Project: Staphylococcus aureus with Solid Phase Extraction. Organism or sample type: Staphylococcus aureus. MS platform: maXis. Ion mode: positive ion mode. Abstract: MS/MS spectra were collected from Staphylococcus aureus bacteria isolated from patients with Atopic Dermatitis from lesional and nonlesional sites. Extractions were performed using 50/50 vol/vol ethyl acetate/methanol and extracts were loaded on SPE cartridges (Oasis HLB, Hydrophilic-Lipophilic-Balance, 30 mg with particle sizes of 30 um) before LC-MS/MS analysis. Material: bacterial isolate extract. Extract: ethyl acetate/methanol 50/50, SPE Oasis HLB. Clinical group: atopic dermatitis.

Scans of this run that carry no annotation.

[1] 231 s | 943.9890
VERY STRONG: 943.999
MEDIUM: 214.109	529.235	325.183	323.146	230.116	616.226	201.036	344.175	941.513	509.908	636.267	758.233	518.832

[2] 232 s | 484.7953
VERY STRONG: 132.103
STRONG: 473.282	298.177	397.252	474.286	280.165
MEDIUM: 377.236	297.193	345.708	342.191	199.101	398.256	211.142	478.305

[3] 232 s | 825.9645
VERY STRONG: 825.973
STRONG: 264.889	581.936
MEDIUM: 561.920	582.684	350.221	244.880	245.140	647.605	217.133	245.887	357.894	195.109	214.150

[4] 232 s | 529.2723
VERY STRONG: 255.111	283.113	380.159	229.150
STRONG: 227.114	284.108	291.189	381.166	282.981	317.207	327.982	256.121	283.077	493.235

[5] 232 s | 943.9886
VERY STRONG: 943.997
MEDIUM: 485.200	391.232	344.188	233.128	677.970	785.386	345.120	896.016	415.174	849.405	648.266	653.380	295.188

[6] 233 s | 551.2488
VERY STRONG: 251.136	240.089	312.160	487.998	236.958	548.229	438.176	380.138	139.999	339.178	288.894	325.136	116.064	197.084

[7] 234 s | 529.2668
VERY STRONG: 227.117	283.109	255.114
STRONG: 229.155	110.072
MEDIUM: 256.113	380.157	284.121	493.242	526.164	284.074	320.914	321.938	313.191

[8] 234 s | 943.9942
VERY STRONG: 943.983
MEDIUM: 451.962	569.254	266.128	579.175	900.969	201.139	486.197	326.214	519.008	337.236	502.848	441.241	486.898

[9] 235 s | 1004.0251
VERY STRONG: 943.982	945.001
STRONG: 922.021	383.225	399.189	400.766	495.245	1000.448	680.270	317.177	1002.498	449.245	690.314	965.503

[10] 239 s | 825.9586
VERY STRONG: 825.969
MEDIUM: 337.903	417.175	401.175	373.141	583.344	695.933	409.953	469.938	823.003	267.158	336.885	268.943	467.955

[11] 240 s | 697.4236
VERY STRONG: 473.281
STRONG: 376.226	474.290	263.114	126.053	271.180	659.070	474.089	620.364	342.180	534.287	367.277	241.201	252.131

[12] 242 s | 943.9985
VERY STRONG: 943.991
MEDIUM: 155.078	280.208	340.167	236.149	469.236	418.933	762.883	271.047	772.631	173.130	370.080	451.195	619.231

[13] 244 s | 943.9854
VERY STRONG: 943.982
STRONG: 203.063
MEDIUM: 414.135	205.094	585.257	894.350	504.815	308.200	545.966	860.401	642.289	321.924	360.182	874.120

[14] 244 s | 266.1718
VERY STRONG: 213.983	166.977	207.136	235.052	244.042

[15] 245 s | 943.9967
VERY STRONG: 944.001
STRONG: 274.148
MEDIUM: 340.160	559.291	229.158	356.191	461.184	621.072	391.206	493.129	572.125	361.176	541.266	655.254

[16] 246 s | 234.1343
VERY STRONG: 234.138
STRONG: 205.106	218.113	155.079	131.084	128.054	192.061	204.096	219.109	231.116

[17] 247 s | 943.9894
VERY STRONG: 943.999
MEDIUM: 181.084	843.456	897.985	852.333	344.177	278.196	455.533	361.110	574.773	745.845	799.378	686.164	438.122

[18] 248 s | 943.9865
VERY STRONG: 943.996
MEDIUM: 941.007	257.135	519.262	386.786	304.165	474.293	691.347	628.289	473.274	344.182	550.288	664.213	790.740

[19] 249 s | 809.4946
VERY STRONG: 473.277
STRONG: 474.278
MEDIUM: 572.347	376.225	279.165	342.183	752.445	343.177	308.197
WEAK: 245.125	537.291	513.316	280.176	475.290

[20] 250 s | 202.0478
VERY STRONG: 202.046
STRONG: 180.022	199.060	176.955	183.103
MEDIUM: 161.093	169.063

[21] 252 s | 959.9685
VERY STRONG: 959.965	957.994
STRONG: 905.033	650.548	353.136	360.170	293.157	725.699	957.516	616.893	181.082	402.224	822.325	841.425

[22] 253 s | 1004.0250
VERY STRONG: 943.993	944.984
STRONG: 943.856	657.205	945.989	217.126	306.124	943.905	284.983	363.006	632.365
MEDIUM: 305.151	693.387	814.427

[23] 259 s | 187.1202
VERY STRONG: 187.120
STRONG: 145.094	181.947	169.165
MEDIUM: 164.118

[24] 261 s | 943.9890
VERY STRONG: 943.989
MEDIUM: 266.832	668.982	240.928	413.065	524.037	573.290	884.422	788.305	326.193	827.352	169.140	339.231	743.406

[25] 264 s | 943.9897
VERY STRONG: 944.003
MEDIUM: 713.856	237.847	245.119	344.171	412.962	852.122	724.285	941.012	281.106	123.063	811.437	259.931	868.952

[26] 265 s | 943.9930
VERY STRONG: 943.998
MEDIUM: 244.141	657.886	338.046	565.963	673.949	369.150	755.299	844.996	712.395	553.376	902.980	176.098	249.141

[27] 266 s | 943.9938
VERY STRONG: 943.997
MEDIUM: 512.281	484.230	312.805	285.202	613.798	590.910	911.114	603.311	437.050	717.592	494.261	679.962	919.181

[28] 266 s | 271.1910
VERY STRONG: 237.194	195.104	269.135	159.020	150.936

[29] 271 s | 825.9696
VERY STRONG: 825.972
MEDIUM: 583.931	786.863	235.983	274.944	245.891	263.902	452.914	287.999	469.921	233.990	249.954	467.933	822.001

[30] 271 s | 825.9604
VERY STRONG: 825.972
MEDIUM: 247.944	288.895	287.977	341.087	566.958	355.905	205.091	247.886	339.900	268.881	337.889	228.884	617.019
